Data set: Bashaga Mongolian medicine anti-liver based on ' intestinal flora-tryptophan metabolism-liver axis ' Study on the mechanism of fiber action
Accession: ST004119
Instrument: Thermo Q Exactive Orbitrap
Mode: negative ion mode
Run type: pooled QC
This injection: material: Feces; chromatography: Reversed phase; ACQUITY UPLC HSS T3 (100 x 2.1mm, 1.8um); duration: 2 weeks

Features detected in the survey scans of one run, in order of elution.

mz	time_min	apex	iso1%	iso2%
224.0198	2.93	6.8e4	-	-
327.1201	2.93	6.3e4	-	-
256.1192	2.93	6.2e4	-	-
335.1260	2.93	6.1e4	-	-
349.0708	2.93	6.1e4	-	-
223.1085	2.93	6.1e4	-	-
252.0879	2.93	5.4e4	-	-
113.9251	2.93	5.2e4	-	-
329.0280	2.93	4.9e4	-	-
137.8908	2.93	4.4e4	-	-
303.0550	2.93	4.4e4	-	-
276.0991	2.97	4.5e5	-	-
145.0488	2.97	4.0e5	-	-
341.0627	2.97	3.6e5	-	-
203.0920	2.97	3.4e5	-	-
175.0969	2.97	2.5e5	-	-
230.9967	2.97	2.1e5	-	-
273.0439	2.97	1.4e5	-	-
332.0778	2.97	1.3e5	-	-
350.0886	2.97	1.3e5	-	-
225.0765	2.97	1.2e5	-	-
146.9649	2.97	1.1e5	-	-
232.1187	2.97	9.3e4	-	-
132.8991	2.97	5.7e4	-	-
280.0828	2.97	5.3e4	-	-
264.0877	3.00	2.5e5	-	-
147.0112	3.00	1.7e5	-	-
261.1246	3.00	1.5e5	-	-
263.1402	3.00	1.0e5	-	-
167.0343	3.00	1.0e5	-	-
193.0535	3.00	8.3e4	-	-
266.1037	3.00	6.5e4	-	-
146.9602	3.00	5.4e4	-	-
243.1713	3.04	4.0e5	-	-
536.2074	3.04	4.0e5	-	-
226.1081	3.04	2.5e5	-	-
472.2767	3.04	2.1e5	-	-
409.2812	3.04	1.8e5	-	-
257.0602	3.04	1.5e5	-	-
290.1692	3.04	1.5e5	-	-
277.1225	3.04	1.5e5	-	-
227.1035	3.04	1.5e5	-	-
485.1123	3.04	9.2e4	-	-
298.1296	3.04	5.6e4	-	-
392.1829	3.04	4.8e4	-	-
281.1065	3.07	5.2e5	-	-
321.1014	3.07	5.0e5	-	-
257.1030	3.07	5.0e5	-	-
287.9607	3.07	4.8e5	-	-
149.0267	3.07	4.6e5	-	-
301.1294	3.07	4.1e5	11	-
425.1028	3.07	3.9e5	-	-
293.1241	3.07	3.1e5	-	-
281.0702	3.07	2.7e5	-	-
279.0909	3.07	2.6e5	-	-
277.0752	3.07	2.4e5	-	-
455.1015	3.07	2.2e5	-	-
216.0329	3.07	2.1e5	-	-
665.2827	3.07	1.9e5	-	-
247.0644	3.07	1.9e5	-	-
194.0452	3.07	1.9e5	-	-
118.9257	3.07	1.8e5	-	-
349.0962	3.07	1.8e5	-	-
441.1220	3.07	1.6e5	-	-
189.1125	3.07	1.6e5	-	-
325.1846	3.07	1.5e5	-	-
347.0806	3.07	1.5e5	-	-
119.0491	3.07	1.3e5	-	-
289.0390	3.07	1.2e5	-	-
245.1029	3.07	1.2e5	-	-
483.0963	3.07	1.1e5	-	-
268.0828	3.07	1.0e5	-	-
243.0873	3.07	9.5e4	-	-
164.0344	3.07	9.4e4	-	-
335.2077	3.07	8.3e4	-	-
333.1558	3.07	7.0e4	-	-
241.1191	3.07	7.0e4	-	-
339.0551	3.07	6.7e4	-	-
347.1713	3.07	6.6e4	-	-
261.0808	3.07	6.5e4	-	-
333.1013	3.11	5.2e5	-	-
377.1248	3.11	4.8e5	-	-
296.6169	3.11	4.6e5	37	-
175.0604	3.11	4.4e5	-	-
235.0645	3.11	4.3e5	-	-
176.0344	3.11	4.3e5	-	-
271.0472	3.11	4.3e5	-	-
201.0763	3.11	4.0e5	-	-
248.0561	3.11	3.7e5	-	-
363.1590	3.11	3.5e5	-	-
350.9684	3.11	3.5e5	-	-
461.1856	3.11	2.9e5	-	-
291.0236	3.11	2.8e5	-	-
305.0702	3.11	2.8e5	-	-
337.0389	3.11	2.6e5	-	-
261.0880	3.11	2.4e5	-	-
339.1116	3.11	2.3e5	-	-
274.0334	3.11	2.3e5	-	-
324.9451	3.11	2.2e5	-	-
295.0857	3.11	2.1e5	-	-
299.0706	3.11	1.9e5	-	-
289.9980	3.11	1.9e5	-	-
330.2035	3.11	1.8e5	-	-
539.1706	3.11	1.7e5	-	-
363.1114	3.11	1.7e5	-	-
100.9324	3.11	1.7e5	-	-
333.0649	3.11	1.6e5	-	-
308.0779	3.11	1.6e5	-	-
331.0858	3.11	1.5e5	-	-
335.0806	3.11	1.5e5	-	-
459.1698	3.11	1.4e5	-	-
244.0282	3.11	1.4e5	-	-
433.1141	3.11	1.4e5	-	-
300.1927	3.11	1.2e5	-	-
197.0448	3.11	1.2e5	-	-
681.2766	3.11	1.1e5	-	-
379.1063	3.11	1.1e5	-	-
285.0982	3.11	5.5e4	-	-
366.8874	3.14	4.3e5	-	-
368.8843	3.14	4.1e5	-	-
467.0651	3.14	3.8e5	-	-
365.1271	3.14	2.9e5	-	-
435.2056	3.14	2.0e5	-	-
523.2757	3.14	1.5e5	-	-
271.0823	3.14	1.4e5	-	-
194.9052	3.14	1.0e5	-	-
557.1405	3.14	9.8e4	-	-
238.0178	3.14	9.4e4	-	-
287.1038	3.14	8.7e4	-	-
154.0612	3.14	8.4e4	-	-
169.0498	3.14	7.3e4	-	-
277.1557	3.18	3.2e5	-	-
197.1177	3.18	2.3e5	-	-
269.1032	3.18	1.9e5	-	-
327.1452	3.18	1.5e5	-	-
391.1983	3.18	1.5e5	-	-
403.1038	3.18	1.4e5	-	-
394.1143	3.18	1.3e5	-	-
240.0875	3.18	1.2e5	-	-
295.1299	3.18	1.1e5	-	-
361.1415	3.21	3.0e5	-	-
323.1170	3.21	3.0e5	-	-
467.1013	3.21	2.7e5	-	-
180.0295	3.21	2.4e5	-	-
280.1191	3.21	2.4e5	-	-
123.0440	3.21	2.0e5	-	-
294.0983	3.21	1.4e5	-	-
341.0699	3.21	1.4e5	-	-
233.1390	3.21	1.3e5	-	-
299.1137	3.21	1.1e5	-	-
417.1586	3.21	1.1e5	-	-
196.0610	3.21	1.0e5	-	-
353.1594	3.21	9.9e4	-	-
297.0994	3.21	8.6e4	-	-
345.1556	3.21	5.6e4	-	-
427.2338	3.25	5.2e5	21	-
329.0699	3.25	4.9e5	-	-
437.0912	3.25	4.3e5	-	-
153.8676	3.25	4.1e5	-	-
377.2182	3.25	4.0e5	-	-
289.1118	3.25	3.9e5	-	-
323.0807	3.25	3.8e5	-	-
241.0716	3.25	3.7e5	-	-
160.8410	3.25	3.6e5	-	-
247.1550	3.25	3.2e5	-	-
283.0859	3.25	3.2e5	-	-
155.8646	3.25	3.1e5	-	-
362.1455	3.25	3.0e5	-	-
291.1813	3.25	3.0e5	-	-
135.0441	3.25	2.8e5	-	-
265.0754	3.25	2.6e5	-	-
135.8937	3.25	2.4e5	-	-
329.1607	3.25	2.3e5	-	-
262.0719	3.25	2.3e5	-	-
215.1284	3.25	2.2e5	-	-
247.1185	3.25	2.2e5	-	-
317.1606	3.25	2.1e5	-	-
227.0923	3.25	2.1e5	-	-
319.1303	3.25	2.1e5	-	-
445.1535	3.25	2.1e5	-	-
470.2607	3.25	2.0e5	-	-
321.1465	3.25	1.7e5	-	-
213.0763	3.25	1.7e5	-	-
315.0906	3.25	1.6e5	-	-
459.1315	3.25	1.6e5	-	-
261.1707	3.25	1.5e5	-	-
367.1762	3.25	1.5e5	-	-
453.2157	3.25	1.4e5	-	-
295.6094	3.25	1.3e5	-	-
337.0963	3.25	1.3e5	-	-
463.1642	3.25	1.2e5	-	-
437.1482	3.25	1.1e5	-	-
408.0935	3.25	1.1e5	-	-
489.1799	3.25	1.1e5	-	-
480.2712	3.25	7.3e4	-	-
403.1979	3.25	6.0e4	-	-
285.1344	3.28	4.9e5	-	-
261.1343	3.28	4.8e5	-	-
243.1709	3.28	3.1e5	-	-
473.3231	3.28	2.8e5	-	-
631.2409	3.28	2.7e5	-	-
461.1488	3.28	2.3e5	-	-
435.2599	3.28	1.9e5	-	-
303.1814	3.28	1.9e5	-	-
423.0756	3.28	1.9e5	-	-
464.2764	3.28	1.7e5	-	-
199.0969	3.28	1.4e5	-	-
179.0342	3.28	1.2e5	-	-
357.0649	3.28	1.2e5	-	-
419.2289	3.28	1.2e5	-	-
320.0804	3.28	1.2e5	-	-
382.2317	3.28	1.1e5	-	-
171.0192	3.28	1.0e5	-	-
289.9762	3.32	5.1e5	-	-
203.1283	3.32	3.8e5	-	-
254.1033	3.32	3.7e5	-	-
239.0920	3.32	3.6e5	-	-
424.1251	3.32	3.3e5	-	-
482.2872	3.32	2.9e5	-	-
591.2830	3.32	2.7e5	-	-
196.0068	3.32	2.5e5	-	-
151.0391	3.32	2.5e5	-	-
171.0654	3.32	2.3e5	-	-
175.0968	3.32	2.3e5	-	-
132.0443	3.32	2.1e5	-	-
252.0334	3.32	1.8e5	-	-
221.0850	3.32	1.7e5	-	-
353.1971	3.32	1.7e5	-	-
313.1293	3.32	1.4e5	-	-
165.0548	3.32	1.4e5	-	-
325.0960	3.32	1.3e5	-	-
311.1155	3.32	1.0e5	-	-
439.1638	3.32	1.0e5	-	-
213.1127	3.32	1.0e5	-	-
545.3331	3.32	8.4e4	-	-
231.1235	3.35	4.2e5	-	-
949.6703	3.35	4.1e5	59	-
319.2126	3.35	4.0e5	-	-
224.0924	3.35	3.9e5	-	-
237.0804	3.35	3.8e5	-	-
333.1920	3.35	3.7e5	-	-
229.1079	3.35	3.5e5	-	-
431.1744	3.35	3.4e5	-	-
349.1327	3.35	3.3e5	-	-
253.0712	3.35	3.2e5	-	-
275.1502	3.35	3.1e5	-	-
263.0963	3.35	2.4e5	-	-
323.1613	3.35	2.1e5	-	-
425.2185	3.35	1.9e5	-	-
498.2563	3.35	1.7e5	-	-
252.0877	3.35	1.5e5	-	-
505.2653	3.35	1.3e5	-	-
633.2560	3.35	1.3e5	-	-
443.1743	3.35	9.5e4	-	-
313.1658	3.39	4.8e5	-	-
529.3388	3.39	4.6e5	38	-
176.0345	3.39	4.6e5	-	-
399.0836	3.39	2.7e5	-	-
456.2821	3.39	2.3e5	-	-
391.1409	3.39	2.1e5	-	-
417.1956	3.39	1.9e5	-	-
355.0966	3.39	1.7e5	-	-
393.2864	3.39	1.7e5	-	-
420.2146	3.39	1.7e5	-	-
435.1672	3.39	1.6e5	-	-
236.0724	3.39	1.3e5	-	-
466.2294	3.39	8.0e4	-	-
591.3192	3.42	5.0e5	-	-
497.3125	3.42	4.8e5	33	-
447.1306	3.42	4.0e5	-	-
287.0925	3.42	3.9e5	-	-
211.0971	3.42	3.7e5	-	-
419.2111	3.42	3.3e5	-	-
423.2966	3.42	3.1e5	-	-
448.2816	3.42	3.1e5	-	-
417.1198	3.42	2.6e5	-	-
579.1510	3.42	2.3e5	-	-
407.2653	3.42	2.3e5	-	-
449.1849	3.42	2.2e5	-	-
355.1762	3.42	2.2e5	-	-
403.1423	3.42	2.0e5	-	-
375.2026	3.42	1.9e5	-	-
373.0956	3.42	1.8e5	-	-
515.3225	3.42	1.7e5	-	-
440.2863	3.42	1.4e5	-	-
429.1953	3.42	1.4e5	-	-
468.2468	3.42	1.3e5	-	-
541.3017	3.42	1.1e5	-	-
227.0668	3.42	1.1e5	-	-
353.1274	3.46	4.7e5	-	-
429.1587	3.46	4.1e5	-	-
471.2430	3.46	4.0e5	-	-
347.2078	3.46	2.7e5	-	-
267.0910	3.46	2.6e5	-	-
530.2543	3.46	2.5e5	-	-
447.1691	3.46	2.0e5	-	-
171.1018	3.46	1.8e5	-	-
401.1265	3.46	1.7e5	-	-
559.2580	3.46	1.5e5	-	-
401.1636	3.46	1.4e5	-	-
511.2913	3.46	1.3e5	-	-
422.2034	3.46	1.2e5	-	-
283.1187	3.53	5.1e5	-	-
317.1068	3.53	4.7e5	-	-
299.0960	3.53	4.5e5	-	-
248.0927	3.53	4.1e5	-	-
311.1501	3.53	3.6e5	-	-
247.1549	3.53	3.3e5	-	-
412.1040	3.53	3.0e5	-	-
437.3017	3.53	2.3e5	-	-
523.2914	3.53	2.1e5	-	-
589.3040	3.53	2.0e5	-	-
451.2009	3.53	1.7e5	-	-
615.2825	3.53	1.3e5	-	-
351.1118	3.56	4.9e5	-	-
571.2542	3.56	4.3e5	-	-
357.1921	3.56	3.9e5	-	-
421.1530	3.56	3.7e5	-	-
337.1328	3.56	3.7e5	-	-
489.2707	3.56	3.6e5	-	-
321.1820	3.56	3.4e5	-	-
437.2541	3.56	3.3e5	-	-
335.1172	3.56	3.1e5	-	-
255.1237	3.56	2.8e5	-	-
433.1902	3.56	2.7e5	-	-
653.3389	3.56	2.7e5	-	-
297.1342	3.56	2.7e5	-	-
571.2191	3.56	2.4e5	-	-
197.0812	3.56	2.4e5	-	-
454.2666	3.56	2.3e5	-	-
439.2698	3.56	2.3e5	-	-
513.3070	3.56	2.0e5	-	-
249.0802	3.56	2.0e5	-	-
541.3385	3.56	2.0e5	-	-
553.3385	3.56	1.9e5	-	-
437.2208	3.56	1.8e5	-	-
371.2076	3.56	1.7e5	-	-
555.3172	3.56	1.6e5	-	-
453.2633	3.56	1.5e5	-	-
399.1480	3.56	1.5e5	-	-
315.1448	3.56	1.5e5	-	-
473.1851	3.56	1.4e5	-	-
415.1426	3.56	1.3e5	-	-
379.1429	3.56	1.2e5	-	-
465.1799	3.56	1.1e5	-	-
341.1970	3.60	5.1e5	21	-
359.1142	3.60	5.0e5	-	-
415.1795	3.60	3.9e5	-	-
401.2182	3.60	3.8e5	-	-
409.2232	3.60	3.8e5	-	-
539.3226	3.60	3.4e5	37	-
405.2496	3.60	3.3e5	-	-
495.2964	3.60	3.2e5	-	-
391.2708	3.60	3.1e5	-	-
551.3231	3.60	2.7e5	-	-
261.1131	3.60	2.6e5	-	-
409.2596	3.60	2.2e5	-	-
267.1239	3.60	2.2e5	-	-
621.2936	3.60	2.2e5	-	-
327.1814	3.60	2.2e5	-	-
601.3052	3.60	1.9e5	-	-
452.2507	3.60	1.8e5	-	-
501.2166	3.60	1.8e5	-	-
421.2813	3.60	1.8e5	-	-
329.1972	3.60	1.8e5	-	-
543.3178	3.60	1.7e5	-	-
345.1922	3.60	1.7e5	-	-
406.2083	3.60	1.7e5	-	-
493.2807	3.60	1.7e5	-	-
543.2634	3.60	1.6e5	-	-
413.1639	3.60	1.6e5	-	-
419.2651	3.60	1.6e5	-	-
289.2022	3.60	1.6e5	-	-
377.1974	3.60	1.5e5	-	-
417.2500	3.60	1.4e5	-	-
433.2444	3.60	1.4e5	-	-
341.1601	3.60	1.3e5	-	-
397.2232	3.60	1.3e5	-	-
574.3059	3.60	1.2e5	-	-
573.2732	3.60	1.1e5	-	-
423.2025	3.60	8.7e4	-	-
385.2235	3.63	5.1e5	-	-
365.2334	3.63	5.0e5	-	-
337.1658	3.63	5.0e5	-	-
393.0652	3.63	4.6e5	-	-
299.1864	3.63	4.5e5	-	-
293.1066	3.63	4.4e5	-	-
297.1708	3.63	4.2e5	-	-
210.0768	3.63	4.2e5	-	-
525.3071	3.63	4.1e5	-	-
419.1354	3.63	4.0e5	-	-
279.1238	3.63	3.7e5	-	-
470.2293	3.63	3.7e5	-	-
279.0909	3.63	3.5e5	-	-
514.2839	3.63	3.4e5	-	-
235.1009	3.63	3.0e5	-	-
425.1854	3.63	2.8e5	-	-
425.3025	3.63	2.7e5	-	-
537.3079	3.63	2.6e5	-	-
408.2243	3.63	2.6e5	-	-
